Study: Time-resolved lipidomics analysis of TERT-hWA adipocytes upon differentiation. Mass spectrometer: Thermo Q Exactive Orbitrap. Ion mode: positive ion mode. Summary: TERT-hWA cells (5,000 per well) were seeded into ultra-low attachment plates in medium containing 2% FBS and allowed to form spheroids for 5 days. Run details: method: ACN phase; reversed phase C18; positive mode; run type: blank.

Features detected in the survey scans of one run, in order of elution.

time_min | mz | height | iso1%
31.69 | 272.223 | 5.6e4 | -
31.69 | 328.249 | 4.6e4 | -
31.74 | 658.511 | 1.3e5 | -
31.74 | 317.305 | 9.1e4 | -
31.74 | 253.105 | 7.8e4 | -
31.74 | 555.178 | 6.7e4 | -
31.74 | 290.953 | 5.5e4 | -
31.74 | 391.311 | 4.8e4 | -
31.78 | 369.189 | 1.2e5 | -
31.78 | 301.901 | 1.1e5 | -
31.78 | 321.206 | 7.3e4 | -
31.78 | 252.051 | 6.1e4 | -
31.78 | 307.304 | 5.5e4 | -
31.87 | 297.131 | 1.2e5 | -
31.87 | 279.194 | 6.0e4 | -
31.96 | 278.132 | 8.7e4 | -
31.96 | 441.211 | 6.3e4 | -
31.96 | 400.885 | 5.9e4 | -
32.00 | 391.108 | 1.3e5 | -
32.00 | 331.224 | 1.1e5 | -
32.00 | 338.232 | 8.8e4 | -
32.00 | 560.522 | 7.0e4 | -
32.00 | 421.889 | 4.9e4 | -
32.05 | 573.851 | 1.3e5 | -
32.05 | 548.829 | 1.3e5 | -
32.05 | 255.121 | 8.9e4 | -
32.05 | 409.918 | 8.7e4 | -
32.05 | 353.158 | 8.0e4 | -
32.05 | 355.173 | 7.3e4 | -
32.05 | 777.814 | 7.0e4 | -
32.05 | 455.314 | 7.0e4 | -
32.05 | 588.553 | 6.8e4 | -
32.05 | 339.178 | 5.9e4 | -
32.05 | 418.244 | 4.6e4 | -
32.09 | 469.330 | 1.3e5 | -
32.09 | 295.116 | 1.3e5 | -
32.09 | 325.163 | 1.2e5 | -
32.09 | 293.136 | 9.3e4 | -
32.09 | 454.294 | 8.5e4 | -
32.09 | 277.178 | 8.0e4 | -
32.09 | 341.195 | 7.8e4 | -
32.09 | 478.928 | 6.8e4 | -
32.09 | 365.194 | 6.4e4 | -
32.13 | 311.295 | 6.7e4 | -
32.13 | 613.184 | 5.9e4 | -
32.13 | 470.813 | 5.5e4 | -
32.18 | 311.256 | 1.3e5 | -
32.18 | 555.467 | 7.6e4 | -
32.18 | 752.792 | 6.8e4 | -
32.18 | 300.181 | 6.5e4 | -
32.18 | 329.195 | 5.0e4 | -
32.18 | 405.264 | 4.8e4 | -
32.22 | 385.184 | 1.3e5 | -
32.22 | 641.839 | 1.0e5 | -
32.22 | 265.105 | 7.1e4 | -
32.22 | 626.213 | 6.6e4 | -
32.22 | 468.873 | 5.6e4 | -
32.22 | 536.804 | 5.5e4 | -
32.22 | 439.873 | 5.2e4 | -
32.22 | 290.277 | 4.9e4 | -
32.27 | 309.131 | 1.0e5 | -
32.27 | 670.838 | 9.0e4 | -
32.27 | 381.341 | 6.3e4 | -
32.27 | 410.940 | 5.9e4 | -
32.27 | 288.217 | 5.6e4 | -
32.27 | 387.136 | 5.3e4 | -
32.31 | 295.152 | 1.3e5 | -
32.31 | 367.173 | 1.0e5 | -
32.31 | 367.210 | 6.5e4 | -
32.31 | 332.897 | 5.9e4 | -
32.31 | 286.165 | 5.8e4 | -
32.31 | 297.205 | 5.1e4 | -
32.36 | 682.807 | 1.2e5 | -
32.36 | 257.100 | 8.7e4 | -
32.36 | 628.194 | 6.0e4 | -
32.36 | 416.374 | 5.3e4 | -
32.40 | 397.184 | 9.5e4 | -
32.40 | 562.521 | 6.2e4 | -
32.40 | 646.460 | 6.2e4 | -
32.40 | 276.145 | 5.9e4 | -
32.40 | 429.319 | 5.5e4 | -
32.40 | 402.358 | 5.3e4 | -
32.45 | 505.864 | 1.4e5 | -
32.45 | 429.262 | 1.3e5 | -
32.45 | 616.816 | 1.1e5 | -
32.45 | 315.150 | 8.3e4 | -
32.45 | 818.782 | 8.0e4 | -
32.45 | 357.204 | 6.2e4 | -
32.45 | 339.289 | 5.2e4 | -
32.45 | 316.212 | 4.7e4 | -
32.49 | 709.826 | 8.6e4 | -
32.49 | 684.804 | 8.2e4 | -
32.49 | 388.255 | 8.1e4 | -
32.49 | 351.178 | 7.1e4 | -
32.49 | 738.826 | 6.6e4 | -
32.58 | 748.855 | 1.4e5 | -
32.58 | 787.841 | 1.3e5 | -
32.58 | 762.821 | 1.2e5 | -
32.58 | 443.335 | 1.2e5 | -
32.58 | 355.282 | 1.1e5 | -
32.58 | 816.843 | 1.0e5 | -
32.58 | 259.153 | 9.9e4 | -
32.58 | 830.809 | 9.8e4 | -
32.58 | 399.309 | 9.1e4 | -
32.58 | 315.179 | 9.0e4 | -
32.58 | 884.831 | 8.9e4 | -
32.58 | 966.784 | 8.0e4 | -
32.58 | 923.816 | 7.3e4 | -
32.58 | 413.323 | 5.7e4 | -
32.62 | 629.863 | 1.3e5 | -
32.62 | 1037.784 | 1.2e5 | -
32.62 | 413.885 | 1.2e5 | -
32.62 | 284.332 | 1.2e5 | -
32.62 | 270.978 | 1.2e5 | -
32.62 | 1003.793 | 1.2e5 | -
32.62 | 345.898 | 1.2e5 | -
32.62 | 261.131 | 1.1e5 | -
32.62 | 711.358 | 1.1e5 | -
32.62 | 313.236 | 1.1e5 | -
32.62 | 793.846 | 1.0e5 | -
32.62 | 488.956 | 9.6e4 | -
32.62 | 813.337 | 9.1e4 | -
32.62 | 328.114 | 8.7e4 | -
32.62 | 759.854 | 8.5e4 | -
32.62 | 861.835 | 8.0e4 | -
32.62 | 556.944 | 7.8e4 | -
32.62 | 269.075 | 7.6e4 | -
32.62 | 1017.302 | 7.4e4 | -
32.62 | 549.861 | 6.6e4 | -
32.67 | 1016.796 | 1.3e5 | -
32.67 | 948.808 | 1.3e5 | -
32.67 | 671.849 | 1.2e5 | -
32.67 | 982.803 | 1.1e5 | -
32.67 | 977.791 | 1.1e5 | -
32.67 | 915.319 | 1.0e5 | -
32.67 | 334.223 | 9.6e4 | -
32.67 | 536.879 | 8.8e4 | -
32.67 | 1058.777 | 8.1e4 | -
32.67 | 1152.771 | 8.0e4 | -
32.67 | 468.891 | 7.4e4 | -
32.67 | 399.178 | 5.9e4 | -
32.67 | 272.259 | 4.3e4 | -
32.71 | 951.786 | 6.7e4 | -
32.71 | 1147.758 | 6.5e4 | -
32.71 | 815.810 | 6.0e4 | -
32.71 | 287.090 | 5.1e4 | -
32.71 | 781.817 | 4.8e4 | -
32.71 | 343.116 | 4.7e4 | -
32.80 | 252.160 | 4.3e4 | -
32.80 | 918.786 | 2.6e4 | -
32.85 | 578.846 | 6.4e4 | -
32.85 | 646.833 | 5.4e4 | -
32.85 | 714.821 | 4.3e4 | -
32.85 | 782.809 | 3.6e4 | -
32.85 | 580.841 | 3.0e4 | -
32.85 | 860.770 | 1.8e4 | -
32.85 | 409.922 | 1.7e4 | -
32.89 | 306.895 | 9.1e4 | -
32.89 | 442.871 | 8.6e4 | -
32.89 | 510.858 | 8.5e4 | -
32.89 | 374.883 | 6.9e4 | -
32.89 | 308.891 | 3.3e4 | -
32.89 | 444.866 | 3.0e4 | -
32.89 | 266.102 | 2.8e4 | -
32.89 | 512.854 | 2.7e4 | -
32.89 | 376.878 | 2.5e4 | -
32.89 | 648.829 | 2.0e4 | -
32.89 | 712.821 | 1.5e4 | -
32.89 | 832.822 | 1.4e4 | -
32.94 | 754.814 | 2.5e4 | -
32.94 | 764.834 | 2.4e4 | -
32.94 | 303.898 | 2.1e4 | -
32.94 | 652.790 | 2.1e4 | -
32.94 | 698.794 | 2.1e4 | -
32.94 | 822.801 | 2.0e4 | -
32.94 | 576.846 | 1.9e4 | -
32.94 | 439.873 | 1.9e4 | -
32.94 | 918.740 | 1.8e4 | -
32.94 | 720.778 | 1.7e4 | -
32.94 | 834.766 | 1.7e4 | -
32.94 | 437.875 | 1.6e4 | -
32.94 | 644.834 | 1.5e4 | -
32.94 | 371.886 | 1.4e4 | -
32.94 | 610.186 | 1.4e4 | -
32.94 | 507.861 | 1.4e4 | -
32.94 | 890.786 | 1.3e4 | -
32.94 | 342.930 | 1.1e4 | -
32.98 | 646.792 | 4.4e4 | -
32.98 | 714.779 | 3.8e4 | -
32.98 | 618.839 | 3.6e4 | -
32.98 | 448.827 | 3.0e4 | -
32.98 | 782.766 | 2.8e4 | -
32.98 | 686.827 | 2.7e4 | -
32.98 | 630.807 | 2.6e4 | -
32.98 | 516.815 | 2.5e4 | -
32.98 | 696.848 | 2.3e4 | -
32.98 | 584.803 | 2.2e4 | -
32.98 | 850.753 | 2.2e4 | -
32.98 | 273.946 | 1.4e4 | -
32.98 | 410.917 | 1.3e4 | -
